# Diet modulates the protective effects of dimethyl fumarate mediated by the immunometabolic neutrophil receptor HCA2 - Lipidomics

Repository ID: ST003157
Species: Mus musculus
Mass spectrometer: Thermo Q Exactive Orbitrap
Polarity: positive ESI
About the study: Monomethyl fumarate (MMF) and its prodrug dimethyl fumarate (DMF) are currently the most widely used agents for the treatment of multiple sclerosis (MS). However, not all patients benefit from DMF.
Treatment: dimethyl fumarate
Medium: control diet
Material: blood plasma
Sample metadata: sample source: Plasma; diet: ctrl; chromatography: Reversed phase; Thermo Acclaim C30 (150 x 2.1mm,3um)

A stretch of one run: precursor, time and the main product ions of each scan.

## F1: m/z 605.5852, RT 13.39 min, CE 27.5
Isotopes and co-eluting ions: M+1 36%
57.071,580; 71.086,663; 81.070,528; 83.086,438; 85.102,532; 91.951,999; 95.086,666; 97.102,372; 109.101,348; 111.117,472; 346.335,353; 570.556,359

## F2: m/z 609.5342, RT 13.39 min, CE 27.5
63.955,22; 91.952,101; 177.150,26; 283.350,32; 343.666,31; 367.315,36; 609.535,999

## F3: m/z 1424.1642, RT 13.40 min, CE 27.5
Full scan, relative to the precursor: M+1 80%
109.663,318; 140.835,319; 146.982,999; 238.342,383; 653.546,821

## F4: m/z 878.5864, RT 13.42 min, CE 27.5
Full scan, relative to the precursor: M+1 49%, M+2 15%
61.996,52; 65.090,62; 86.097,293; 91.951,267; 146.982,999; 178.071,57; 368.687,75; 605.553,229; 627.534,843; 751.528,388; 781.505,66; 810.602,295; 848.969,73

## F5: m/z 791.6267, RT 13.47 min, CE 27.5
91.953,121; 184.074,999; 185.078,319; 186.079,204; 252.270,92; 253.272,72; 262.253,156; 263.257,71; 264.269,939; 265.273,555; 282.280,83; 283.282,55; 613.614,50; 663.678,47

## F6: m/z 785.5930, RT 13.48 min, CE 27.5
184.074,999

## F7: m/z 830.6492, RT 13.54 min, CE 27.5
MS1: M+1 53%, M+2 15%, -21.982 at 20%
91.952,35; 134.072,8; 146.981,8; 184.075,25; 250.991,8; 518.986,9; 544.684,8; 711.309,10; 830.651,999

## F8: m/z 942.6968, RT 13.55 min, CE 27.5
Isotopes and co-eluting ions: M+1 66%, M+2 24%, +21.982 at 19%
91.950,999; 124.898,256; 133.100,221; 219.174,296; 225.086,254; 282.934,251; 361.273,569; 779.375,318

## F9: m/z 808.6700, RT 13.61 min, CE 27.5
86.097,382; 91.951,316; 146.982,761; 184.074,999; 250.800,72; 262.252,160; 264.269,361; 430.213,65; 432.023,66; 504.407,68; 553.834,65; 603.536,175; 625.571,522; 749.557,231

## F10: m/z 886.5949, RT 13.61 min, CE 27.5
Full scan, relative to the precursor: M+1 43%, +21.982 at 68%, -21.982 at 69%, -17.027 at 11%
75.883,102; 79.889,119; 91.949,396; 91.955,245; 103.068,117; 120.966,161; 126.057,116; 182.003,131; 222.014,999; 296.023,127; 561.970,137; 738.401,144

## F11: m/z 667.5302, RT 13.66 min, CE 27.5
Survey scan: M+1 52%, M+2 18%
57.070,527; 71.086,465; 74.059,261; 85.101,355; 91.948,549; 91.953,775; 100.928,300; 109.974,330; 153.965,264; 667.531,999

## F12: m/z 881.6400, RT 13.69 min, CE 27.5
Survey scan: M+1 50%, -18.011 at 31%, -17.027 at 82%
91.949,999; 91.955,819; 193.799,379; 200.206,386; 490.432,405

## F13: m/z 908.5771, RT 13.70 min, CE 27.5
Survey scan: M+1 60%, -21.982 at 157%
91.950,281; 91.955,164; 150.968,120; 162.144,115; 173.121,122; 243.997,184; 717.931,162; 783.781,145; 876.535,163; 908.580,999

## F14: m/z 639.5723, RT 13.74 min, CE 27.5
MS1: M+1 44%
67.055,999; 69.070,502; 71.086,673; 81.070,875; 83.086,614; 85.102,545; 91.949,955; 91.954,697; 93.070,506; 95.086,968; 97.065,717; 97.101,759; 121.102,764; 335.331,579

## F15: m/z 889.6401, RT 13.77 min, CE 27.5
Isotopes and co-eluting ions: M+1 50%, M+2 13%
70.954,53; 86.097,184; 91.949,115; 91.955,77; 146.982,203; 638.588,999; 674.959,43; 762.581,600; 821.649,170

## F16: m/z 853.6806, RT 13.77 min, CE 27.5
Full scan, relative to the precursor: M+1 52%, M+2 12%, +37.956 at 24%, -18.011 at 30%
86.097,293; 91.949,148; 91.955,149; 146.982,167; 162.956,119; 184.074,599; 244.856,66; 670.613,999; 747.249,98; 792.795,86; 794.605,179

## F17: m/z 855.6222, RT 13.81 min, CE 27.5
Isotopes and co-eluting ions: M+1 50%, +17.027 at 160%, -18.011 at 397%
64.008,274; 70.912,350; 78.892,282; 91.949,999; 175.950,381; 177.927,379; 184.073,375; 192.882,390; 333.288,370; 352.060,360; 445.226,401; 464.763,370; 737.236,404

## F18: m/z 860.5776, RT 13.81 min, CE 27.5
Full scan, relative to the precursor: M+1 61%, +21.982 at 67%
86.096,66; 91.952,253; 100.864,54; 100.998,56; 120.967,175; 124.038,115; 146.982,147; 222.015,999; 392.252,63; 477.793,56; 529.944,56; 677.549,79; 739.758,58

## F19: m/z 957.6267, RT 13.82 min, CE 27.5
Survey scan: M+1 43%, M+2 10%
70.904,133; 86.097,300; 90.996,157; 91.950,617; 146.982,180; 304.128,133; 499.434,150; 638.588,999; 762.572,468

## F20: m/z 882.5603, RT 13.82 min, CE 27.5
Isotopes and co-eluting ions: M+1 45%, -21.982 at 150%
91.954,477; 243.996,265; 312.963,180; 356.372,166; 452.084,148; 526.765,146; 850.549,192; 882.557,999

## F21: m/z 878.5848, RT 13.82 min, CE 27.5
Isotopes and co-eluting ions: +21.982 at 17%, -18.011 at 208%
86.097,533; 91.949,895; 134.169,246; 146.983,999; 353.356,303; 627.530,595; 829.739,284

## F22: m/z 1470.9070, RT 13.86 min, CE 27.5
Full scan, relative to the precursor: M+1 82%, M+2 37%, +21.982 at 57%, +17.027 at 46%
126.055,263; 138.055,234; 144.066,221; 168.066,83; 186.077,556; 204.087,999; 252.269,57; 264.269,727; 282.280,105; 290.088,131; 600.609,60; 618.622,133

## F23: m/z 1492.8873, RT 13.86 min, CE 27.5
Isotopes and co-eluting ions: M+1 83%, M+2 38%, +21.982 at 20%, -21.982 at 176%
982.721,83; 1185.800,999; 1448.906,41

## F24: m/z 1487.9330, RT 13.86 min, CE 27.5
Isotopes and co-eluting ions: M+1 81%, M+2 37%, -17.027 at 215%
126.055,202; 138.055,137; 144.066,168; 168.066,80; 186.077,511; 204.087,999; 252.270,57; 264.269,579; 282.280,72; 290.088,150; 366.140,45; 600.607,61; 618.623,162; 780.666,43

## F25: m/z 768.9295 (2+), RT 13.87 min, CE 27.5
131.756,64; 132.988,95; 184.074,224; 352.062,544; 768.928,95; 982.712,52; 1185.799,999; 1186.790,138; 1291.354,43; 1293.775,54; 1514.842,43

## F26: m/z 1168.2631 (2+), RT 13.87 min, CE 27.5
185.797,199; 282.507,216; 293.655,246; 297.547,204; 337.706,228; 343.543,289; 385.410,236; 638.590,635; 727.311,344; 744.449,303; 762.581,795; 821.661,431; 1185.799,999; 1186.803,604

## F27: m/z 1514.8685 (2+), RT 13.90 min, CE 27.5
321.878,42; 352.063,110; 695.593,41; 736.204,49; 784.979,51; 982.718,63; 1170.658,46; 1185.797,999; 1293.777,103; 1496.888,190; 1514.870,339

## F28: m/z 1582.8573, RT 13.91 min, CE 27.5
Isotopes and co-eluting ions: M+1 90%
187.405,130; 206.179,111; 277.294,136; 326.606,158; 334.708,139; 354.821,139; 462.148,148; 793.196,191; 802.654,291; 832.301,217; 1185.797,999; 1278.031,261; 1337.618,231; 1514.880,247

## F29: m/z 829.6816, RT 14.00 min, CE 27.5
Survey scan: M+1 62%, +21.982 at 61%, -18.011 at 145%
86.097,40; 91.951,63; 184.074,999

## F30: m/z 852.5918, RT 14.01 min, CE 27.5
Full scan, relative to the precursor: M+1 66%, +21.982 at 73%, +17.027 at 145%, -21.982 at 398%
91.949,239; 120.967,122; 164.009,118; 184.074,999; 262.028,76; 263.317,77; 278.282,74; 280.314,78; 286.215,81; 343.283,86; 499.394,80; 586.608,79; 669.590,196; 711.574,92

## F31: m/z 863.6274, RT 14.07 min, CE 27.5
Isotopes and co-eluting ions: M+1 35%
76.004,150; 86.097,266; 91.954,490; 97.971,124; 146.982,381; 184.074,257; 443.236,150; 530.727,171; 572.105,150; 612.572,999; 736.560,601; 789.168,157

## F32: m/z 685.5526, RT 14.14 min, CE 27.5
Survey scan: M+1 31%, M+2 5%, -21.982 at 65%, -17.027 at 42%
58.894,233; 91.946,290; 91.952,999; 173.121,249; 227.159,273; 568.302,300

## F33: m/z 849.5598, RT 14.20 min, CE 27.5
86.097,41; 184.074,999; 185.077,112; 849.556,51

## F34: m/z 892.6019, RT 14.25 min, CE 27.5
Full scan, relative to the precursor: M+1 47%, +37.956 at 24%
86.097,193; 91.949,350; 91.955,280; 146.982,824; 147.982,121; 184.075,999; 270.821,149; 619.563,233; 641.549,559; 765.532,178; 824.617,209

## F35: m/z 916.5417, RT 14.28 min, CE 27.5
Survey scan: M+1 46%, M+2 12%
91.952,326; 138.825,68; 167.980,185; 185.991,94; 300.968,81; 301.857,79; 714.451,83; 722.561,78; 848.558,999

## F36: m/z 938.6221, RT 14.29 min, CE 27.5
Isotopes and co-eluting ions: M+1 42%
91.950,999; 112.118,218; 146.982,365; 687.572,407; 811.554,701

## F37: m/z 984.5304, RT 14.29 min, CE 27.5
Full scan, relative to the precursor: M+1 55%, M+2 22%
89.060,88; 167.981,115; 207.765,82; 401.404,87; 426.922,99; 848.557,999

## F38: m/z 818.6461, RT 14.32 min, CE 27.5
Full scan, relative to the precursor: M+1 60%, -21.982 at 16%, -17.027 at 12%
91.949,69; 91.955,73; 184.074,999; 818.650,737

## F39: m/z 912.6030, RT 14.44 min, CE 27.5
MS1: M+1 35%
86.097,414; 91.948,772; 91.954,633; 146.982,816; 178.946,369; 223.948,319; 282.015,397; 480.440,360; 785.544,999; 827.572,447

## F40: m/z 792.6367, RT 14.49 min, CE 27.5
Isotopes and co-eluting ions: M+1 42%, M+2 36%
72.083,53; 74.995,61; 77.061,54; 88.070,61; 91.950,211; 94.974,62; 106.936,51; 172.079,60; 184.074,999; 245.224,56; 673.243,65; 704.864,73; 792.635,773

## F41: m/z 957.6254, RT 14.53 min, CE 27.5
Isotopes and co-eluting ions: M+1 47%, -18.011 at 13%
86.097,423; 91.952,869; 118.022,183; 306.248,217; 341.937,235; 638.588,999; 762.579,519

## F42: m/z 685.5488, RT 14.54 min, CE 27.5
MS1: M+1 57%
91.952,999; 460.776,356; 482.252,379; 541.133,374

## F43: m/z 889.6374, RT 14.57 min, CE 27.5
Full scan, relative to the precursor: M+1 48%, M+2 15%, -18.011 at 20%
70.954,49; 86.097,197; 91.953,156; 146.982,149; 187.174,53; 206.807,57; 220.780,55; 291.720,69; 586.072,68; 638.586,999; 762.580,476; 821.645,147; 867.434,64

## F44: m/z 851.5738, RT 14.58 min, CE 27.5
86.097,41; 184.074,999; 185.078,121; 851.575,72

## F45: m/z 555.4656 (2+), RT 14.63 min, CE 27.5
91.952,212; 92.774,67; 124.598,65; 168.986,70; 196.621,64; 291.309,80; 555.467,999; 598.661,81; 606.526,73; 815.173,75

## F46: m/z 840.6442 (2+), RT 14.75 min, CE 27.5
146.982,42; 184.074,999; 288.428,40; 516.839,77; 541.243,43; 612.614,47; 657.613,88; 875.702,52; 1286.760,47

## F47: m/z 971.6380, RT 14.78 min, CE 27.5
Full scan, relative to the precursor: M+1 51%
86.097,181; 91.948,83; 91.954,77; 146.982,101; 170.090,44; 337.314,43; 652.603,999; 776.596,642; 835.663,134

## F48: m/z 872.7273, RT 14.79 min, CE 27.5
86.097,267; 91.950,999; 146.982,479; 166.164,189; 184.074,639; 410.118,185; 507.555,262; 626.619,241; 640.367,199; 689.580,344; 754.226,176; 813.570,416; 819.812,194; 829.675,212

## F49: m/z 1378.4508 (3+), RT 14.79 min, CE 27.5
422.164,75; 559.779,75; 652.601,681; 653.607,236; 776.597,999; 777.599,493; 835.670,979; 836.674,552; 1612.928,94; 1714.682,103; 2749.191,107

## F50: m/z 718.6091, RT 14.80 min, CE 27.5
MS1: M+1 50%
91.949,94; 91.955,86; 102.943,43; 165.194,45; 184.074,999; 243.849,43; 286.302,49; 300.762,41; 333.245,46; 483.281,45; 504.748,47; 509.559,43; 591.633,47; 655.160,42

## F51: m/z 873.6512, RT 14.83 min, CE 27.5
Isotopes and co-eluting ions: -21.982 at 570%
86.097,472; 91.949,914; 91.954,615; 165.197,324; 184.074,999; 202.994,350; 205.154,374; 227.977,416; 460.006,365; 721.655,403

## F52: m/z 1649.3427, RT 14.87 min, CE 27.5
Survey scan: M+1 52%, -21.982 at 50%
146.982,88; 652.602,999; 653.606,587; 776.595,706; 777.599,436; 835.669,228; 836.672,193

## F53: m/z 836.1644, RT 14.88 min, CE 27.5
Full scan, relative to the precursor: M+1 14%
86.097,344; 91.949,48; 146.982,267; 612.611,51; 652.602,999; 653.606,314; 776.596,297; 777.598,96

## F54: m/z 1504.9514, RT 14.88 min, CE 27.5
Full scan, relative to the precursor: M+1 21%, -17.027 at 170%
126.056,381; 138.056,147; 144.066,262; 186.077,536; 187.081,161; 204.087,999; 205.091,291; 264.271,670; 265.274,361; 290.088,204; 633.634,127; 652.602,139; 776.604,137; 989.951,145

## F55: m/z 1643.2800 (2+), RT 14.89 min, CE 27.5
228.879,92; 248.829,105; 301.767,105; 486.082,109; 492.631,131; 652.604,999; 653.609,354; 776.594,960; 777.373,123; 777.600,425; 835.666,713

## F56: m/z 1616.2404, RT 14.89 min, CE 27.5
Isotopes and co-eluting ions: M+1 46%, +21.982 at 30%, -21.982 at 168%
146.981,183; 184.074,284; 264.349,187; 337.601,189; 521.217,261; 648.233,220; 652.602,999; 653.607,588; 670.289,205; 776.602,784; 777.596,458; 801.033,241; 895.617,253; 895.842,257

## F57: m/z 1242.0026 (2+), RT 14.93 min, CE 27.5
652.602,991; 653.605,293; 776.595,999; 777.598,343; 835.669,528; 836.672,181

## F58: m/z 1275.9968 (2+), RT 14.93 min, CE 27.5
652.603,871; 653.606,252; 776.595,999; 777.597,270; 835.669,685; 836.670,231

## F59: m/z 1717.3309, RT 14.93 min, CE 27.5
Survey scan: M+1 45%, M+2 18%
146.982,73; 327.588,40; 409.006,40; 502.168,46; 559.455,56; 652.602,999; 653.605,498; 776.595,894; 777.599,366; 820.695,44; 835.670,446; 836.672,289

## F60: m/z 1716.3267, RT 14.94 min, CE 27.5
146.980,50; 652.602,999; 653.608,62; 664.309,45; 671.428,43; 759.397,45; 776.595,919; 835.669,494; 1086.696,53; 1298.407,57

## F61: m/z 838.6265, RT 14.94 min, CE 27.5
86.097,488; 87.101,66; 91.948,109; 91.955,83; 146.982,999; 184.074,154; 633.581,153; 653.606,194; 654.609,294; 655.620,653; 778.602,50; 779.604,301

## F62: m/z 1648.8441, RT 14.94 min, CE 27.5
146.982,54; 652.602,999; 653.606,61; 776.595,730; 777.597,42; 835.669,244

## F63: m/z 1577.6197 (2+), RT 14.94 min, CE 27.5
509.209,92; 509.274,135; 652.604,820; 653.604,269; 674.759,96; 776.595,999; 777.596,338; 835.669,621; 836.677,227; 1199.815,777; 1200.804,349; 1600.157,112; 2332.012,106; 2718.217,135

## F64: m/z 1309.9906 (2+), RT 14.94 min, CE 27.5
652.603,855; 653.610,237; 776.596,999; 777.598,318; 835.668,729; 836.681,253; 927.238,58; 1081.520,46; 1225.747,61; 1264.385,58; 1542.907,60; 1629.467,60; 1644.376,61; 1648.385,55

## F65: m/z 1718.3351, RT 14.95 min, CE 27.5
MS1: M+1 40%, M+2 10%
146.981,90; 652.604,999; 653.607,799; 654.609,213; 776.596,715; 777.599,873; 778.604,195; 835.666,422; 836.671,374; 837.681,102; 980.093,79; 1221.331,87; 1411.843,89; 1706.434,113

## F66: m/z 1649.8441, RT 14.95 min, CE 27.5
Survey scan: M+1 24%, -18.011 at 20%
146.982,93; 652.602,999; 653.606,821; 654.609,49; 776.595,655; 777.598,593; 835.669,248; 836.673,249

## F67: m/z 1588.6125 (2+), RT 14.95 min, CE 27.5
280.284,68; 358.256,62; 517.612,89; 608.673,92; 652.602,999; 653.605,541; 776.593,980; 777.596,461; 835.673,652; 836.672,242; 945.293,94; 1270.236,94; 1529.887,104; 2900.648,110

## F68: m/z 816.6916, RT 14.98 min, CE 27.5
184.074,999; 185.077,74; 186.078,54

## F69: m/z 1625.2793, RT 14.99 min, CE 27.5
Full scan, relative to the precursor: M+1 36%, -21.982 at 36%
146.982,225; 626.591,214; 627.599,135; 628.596,148; 652.601,999; 653.614,232; 654.610,169; 750.586,151; 751.584,214; 776.597,610; 777.602,153; 778.607,169; 809.653,112; 835.675,211

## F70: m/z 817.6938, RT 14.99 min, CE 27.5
86.097,41; 184.074,999; 185.078,147

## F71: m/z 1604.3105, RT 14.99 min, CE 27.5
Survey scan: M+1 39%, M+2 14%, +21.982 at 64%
125.000,63; 171.444,53; 177.767,64; 184.074,999; 188.907,59; 237.410,57; 286.708,66; 325.711,64; 360.351,93; 507.113,94; 580.977,72; 652.608,111; 851.723,83; 885.091,81

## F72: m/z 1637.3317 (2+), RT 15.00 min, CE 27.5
228.770,153; 306.277,186; 466.908,190; 626.595,269; 652.598,999; 653.615,255; 776.605,918; 777.601,643; 781.962,205; 797.351,280; 835.671,471; 836.680,454; 1604.278,309

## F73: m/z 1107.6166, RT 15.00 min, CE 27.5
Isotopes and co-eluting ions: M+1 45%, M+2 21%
79.954,139; 86.097,198; 91.948,481; 91.955,405; 343.321,136; 366.061,139; 451.216,161; 528.696,152; 652.601,999; 776.588,635; 835.659,398

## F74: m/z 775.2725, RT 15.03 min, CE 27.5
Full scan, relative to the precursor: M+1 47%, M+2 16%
91.058,54; 91.954,48; 167.056,129; 184.074,999; 185.077,51; 225.043,135; 226.044,57; 227.042,48; 239.095,229; 240.096,140; 241.094,80; 299.062,66; 300.064,43; 301.062,44

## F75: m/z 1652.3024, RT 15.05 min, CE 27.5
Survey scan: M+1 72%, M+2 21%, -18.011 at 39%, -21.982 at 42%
146.982,252; 184.073,290; 432.817,245; 495.013,321; 626.589,778; 632.897,294; 652.603,999; 653.608,929; 655.574,312; 750.581,361; 776.602,714; 777.601,396; 1011.525,349; 1640.432,345

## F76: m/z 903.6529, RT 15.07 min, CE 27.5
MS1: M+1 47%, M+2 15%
86.097,213; 91.951,71; 146.982,182; 184.074,116; 612.608,49; 652.602,999; 776.596,602; 835.671,142

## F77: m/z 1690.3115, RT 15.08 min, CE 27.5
157.099,167; 183.476,230; 203.995,198; 478.797,259; 626.589,999; 652.605,737; 750.587,641; 776.598,947; 809.655,679; 835.671,396; 863.688,290; 899.017,360; 1365.392,387; 1365.798,341

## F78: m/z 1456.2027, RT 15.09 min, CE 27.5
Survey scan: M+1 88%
184.075,322; 310.186,279; 352.266,239; 447.461,261; 626.587,500; 652.601,999; 720.428,252; 750.574,454; 776.591,544; 809.638,374

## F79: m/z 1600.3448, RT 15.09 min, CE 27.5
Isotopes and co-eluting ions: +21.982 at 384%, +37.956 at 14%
146.982,111; 184.074,999; 423.364,45; 626.588,283; 627.589,211; 628.598,65; 654.328,50; 750.579,208; 751.583,173; 809.655,85; 810.662,51; 813.626,48; 1188.171,48; 1263.356,48

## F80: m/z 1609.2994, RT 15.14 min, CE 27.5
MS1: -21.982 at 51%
146.983,214; 160.704,239; 166.765,196; 184.074,283; 191.821,231; 325.394,279; 485.483,303; 626.591,999; 627.594,742; 650.466,383; 750.579,718; 751.579,447; 1355.998,370; 1423.033,362

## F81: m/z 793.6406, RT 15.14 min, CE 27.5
91.948,48; 91.954,47; 184.074,574; 185.077,176; 186.079,161; 252.269,90; 253.273,65; 264.269,999; 265.273,631; 282.281,113; 283.284,83; 615.626,48

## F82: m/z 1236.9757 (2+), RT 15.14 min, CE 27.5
180.066,122; 190.283,131; 192.114,140; 273.174,158; 300.104,144; 626.584,785; 750.579,999; 751.578,222; 809.649,766; 826.590,209; 1369.753,248

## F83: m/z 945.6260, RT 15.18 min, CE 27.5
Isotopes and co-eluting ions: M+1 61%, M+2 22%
70.881,42; 86.097,252; 91.954,121; 146.982,146; 176.929,41; 298.849,56; 365.723,43; 446.901,51; 626.586,999; 750.579,693; 809.648,219

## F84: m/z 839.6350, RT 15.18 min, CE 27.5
86.097,79; 146.982,160; 184.074,999; 656.565,51

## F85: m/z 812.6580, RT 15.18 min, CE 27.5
71.086,47; 86.097,343; 91.950,79; 95.086,46; 146.982,999; 184.074,473; 264.269,89; 265.273,86; 469.269,55; 607.568,201; 628.595,75; 629.541,272; 753.556,109

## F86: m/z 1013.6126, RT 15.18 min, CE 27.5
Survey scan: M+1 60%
86.097,192; 91.950,500; 134.956,62; 141.884,104; 146.982,115; 179.112,68; 530.837,75; 626.586,999; 750.580,866; 809.661,408

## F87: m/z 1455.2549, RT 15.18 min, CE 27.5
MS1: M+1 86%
146.982,151; 175.847,111; 211.799,110; 332.788,121; 359.774,124; 409.873,126; 605.434,132; 626.588,999; 750.577,716

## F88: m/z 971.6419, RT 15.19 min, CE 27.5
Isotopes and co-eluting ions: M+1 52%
86.097,162; 91.950,999; 200.909,157; 262.130,173; 325.247,168; 388.075,221; 652.607,889; 684.111,192; 776.594,606

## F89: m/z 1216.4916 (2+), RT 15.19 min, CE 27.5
216.302,182; 251.121,250; 329.411,250; 331.182,235; 626.591,776; 750.583,999; 776.596,495; 809.651,388; 1158.515,338

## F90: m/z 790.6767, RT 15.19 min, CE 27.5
184.074,999

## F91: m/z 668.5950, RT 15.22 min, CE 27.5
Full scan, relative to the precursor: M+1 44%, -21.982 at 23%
81.100,10; 81.941,13; 91.951,43; 132.109,14; 240.278,12; 266.306,12; 429.075,12; 668.598,999
